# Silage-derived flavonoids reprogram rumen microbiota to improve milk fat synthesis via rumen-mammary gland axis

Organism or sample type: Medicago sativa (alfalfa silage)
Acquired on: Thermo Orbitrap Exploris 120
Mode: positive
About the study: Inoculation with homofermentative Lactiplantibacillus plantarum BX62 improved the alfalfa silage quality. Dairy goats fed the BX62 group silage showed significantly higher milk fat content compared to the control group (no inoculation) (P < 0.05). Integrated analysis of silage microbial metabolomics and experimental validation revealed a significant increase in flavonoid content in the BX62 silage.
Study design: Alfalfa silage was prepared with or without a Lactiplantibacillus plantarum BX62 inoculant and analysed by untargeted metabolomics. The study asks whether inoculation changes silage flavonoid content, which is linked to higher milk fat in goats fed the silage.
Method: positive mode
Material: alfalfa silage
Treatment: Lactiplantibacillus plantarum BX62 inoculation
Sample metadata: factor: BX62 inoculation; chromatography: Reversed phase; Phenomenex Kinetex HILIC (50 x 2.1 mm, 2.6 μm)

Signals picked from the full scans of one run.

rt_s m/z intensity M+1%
204 246.2425 2.2e8 15
204 290.2688 9.6e7 17
204 334.2951 1.6e7 19
204 255.0650 6.7e7 17
204 291.1202 1.1e7 14
204 255.1566 1.0e7 15
205 317.0653 1.9e8 18
205 614.2863 1.4e7 37
205 369.2249 2.2e7 19
206 249.1096 3.9e7 13
206 202.2164 2.1e7 15
206 227.1276 1.8e7 13
206 102.0912 1.5e7 -
207 84.0806 1.1e8 -
207 584.2754 1.0e8 37
207 193.1585 3.2e7 13
207 175.1479 2.0e7 15
207 211.1691 6.7e7 14
207 191.1429 3.1e7 14
209 287.0548 2.6e8 17
209 527.1547 2.3e7 29
210 251.1252 1.2e8 14
210 229.1432 5.1e7 13
210 211.1327 1.8e7 12
210 365.1932 1.8e7 20
210 267.0991 1.7e7 14
210 271.1902 1.2e7 17
211 331.0806 1.2e9 19
212 293.1358 1.0e7 17
213 102.0911 1.6e7 -
213 385.2925 1.4e7 21
214 84.0807 1.0e8 -
214 279.1929 7.6e7 17
214 221.1898 2.5e7 17
214 203.1792 1.2e7 16
215 383.2766 3.1e7 21
215 291.1203 1.2e7 16
215 301.0702 7.6e8 17
215 381.2610 2.0e7 23
216 102.0912 1.9e7 -
218 277.1771 5.9e7 16
218 363.2504 2.3e7 22
218 272.2217 1.9e7 16
218 219.1742 1.2e7 16
218 271.0597 9.0e8 16
218 305.2472 1.0e7 22
219 298.1436 3.0e7 21
219 287.0548 1.0e8 17
220 181.1221 6.1e7 11
220 313.0705 1.2e7 19
221 362.3262 1.0e8 21
221 406.3525 1.4e7 25
221 318.2998 4.7e8 20
222 274.2736 1.0e9 17
222 299.0911 2.6e7 18
224 84.0806 1.3e8 -
224 346.2587 9.1e7 19
224 293.2110 8.1e7 20
224 275.2003 6.4e7 21
224 679.4392 2.3e7 35
224 367.1880 3.3e7 19
224 80.0493 1.4e7 -
224 230.2477 1.3e8 15
224 959.5208 1.5e7 55
224 269.0808 1.4e7 17
225 235.1691 2.9e7 16
225 102.0912 2.4e7 6
225 85.0759 1.2e7 -
225 331.2478 2.7e7 19
226 973.5002 1.9e7 52
227 345.0969 2.8e7 20
227 256.2634 1.2e7 16
227 272.2584 1.7e7 16
228 313.2373 1.6e7 18
228 355.2460 1.3e7 21
228 347.1829 1.2e7 19
228 84.0807 1.3e8 -
228 827.4424 1.5e7 47
229 349.1986 2.3e7 18
230 353.2299 9.0e7 20
230 295.2266 3.3e7 19
230 102.0912 1.6e7 -
230 369.2037 1.2e7 21
230 195.1378 1.0e7 12
231 348.2745 3.4e7 21
232 311.2210 3.8e7 17
232 253.2161 1.8e7 18
232 369.2976 1.8e7 22
232 271.2267 1.7e7 17
232 293.2837 1.2e7 20
232 291.2680 1.2e7 22
232 235.2055 1.1e7 15
233 351.2139 2.8e8 20
233 302.2689 2.6e7 19
233 84.0806 1.3e8 -
233 235.1691 4.7e7 16
234 446.2762 1.8e7 27
234 290.2689 1.6e7 -
234 199.0752 2.9e7 14
235 365.2661 1.6e7 21
235 291.1954 4.9e7 20
235 390.3576 2.9e7 21
235 367.2817 2.8e7 21
235 331.2478 1.7e7 19
235 307.2630 1.1e7 21
236 346.3314 1.3e8 22
236 331.1879 2.1e7 20
236 313.2373 1.3e7 20
236 302.3051 2.7e8 20
237 258.2789 2.4e7 17
238 626.4988 2.5e7 39
238 572.4518 1.1e7 43
238 257.1745 1.0e7 16
238 316.2840 1.8e9 20
238 102.0911 2.4e7 -
238 628.5142 2.4e7 39
238 628.4783 2.1e7 38
238 279.1564 1.7e7 16
238 85.0758 1.3e7 -
239 335.1829 1.6e7 20
239 277.1795 1.2e7 16
239 658.5253 1.3e7 39
240 622.4675 1.1e7 35
240 457.3675 1.0e7 32
240 335.2191 3.4e7 -
240 307.1900 1.3e7 22
240 629.4016 1.1e7 38
240 624.4833 1.8e7 34
241 291.1953 3.4e7 18
241 277.2160 2.3e7 19
241 309.2059 3.3e7 19
241 331.1877 2.6e7 20
242 430.2810 2.5e7 25
242 102.0911 1.7e7 -
242 298.2739 4.4e7 19
242 280.2633 2.3e7 17
243 84.0807 1.3e8 -
243 337.2350 2.5e7 20
243 297.2421 1.7e7 19
243 355.2456 1.1e7 18
244 279.2316 3.3e7 19
245 300.2894 9.2e7 20
245 621.4360 1.2e7 40
247 318.2998 1.3e8 20
248 84.0805 1.3e8 -
248 321.2420 2.7e7 23
248 627.2810 2.4e7 39
248 365.2295 2.3e7 19
248 677.4232 1.0e7 38
248 374.2897 2.1e7 22
248 380.2486 1.7e7 7
248 825.4259 1.2e7 45
248 415.2112 1.1e7 26
249 459.3830 1.6e7 32
250 102.0911 2.4e7 -
250 85.0758 1.3e7 -
251 328.2479 3.7e7 21
251 643.4177 1.5e7 39
251 432.2963 1.2e7 24
251 333.2031 3.0e8 20
251 275.2001 1.2e8 19
251 293.2108 8.4e7 21
251 235.1689 3.6e7 15
251 349.1772 3.1e7 20
251 257.1897 1.5e7 18
251 374.3624 4.3e7 25
251 295.2264 3.2e7 20
251 418.3887 1.0e7 23
252 313.2370 3.1e7 19
252 335.2189 1.0e8 20
252 330.3363 8.4e7 22
252 277.2158 4.4e7 19
253 84.0805 1.2e8 -
254 102.0911 2.5e7 -
254 349.1981 1.5e7 20
254 377.2296 1.0e7 21
255 291.1952 3.4e7 18
255 84.0805 1.2e8 -
255 400.3781 2.1e7 26
255 569.2755 1.6e7 34
256 337.2349 8.1e7 20
256 279.2315 8.0e7 19
256 315.2526 4.9e7 19
256 356.3519 4.5e7 24
256 297.2420 3.7e7 20
257 379.2450 7.6e7 -
257 299.2577 3.3e7 19
257 317.2685 1.3e7 19
257 943.5253 6.1e7 53
258 330.2636 1.7e7 21
258 317.1719 1.1e7 17
259 331.1876 2.8e7 20
259 319.2264 2.3e7 21
259 309.2057 2.1e7 19
260 342.3727 1.0e7 23
261 84.0806 1.2e8 -
261 381.2612 2.2e7 20
261 426.3213 1.2e7 29
261 965.5072 1.2e7 -
261 85.0758 1.2e7 -
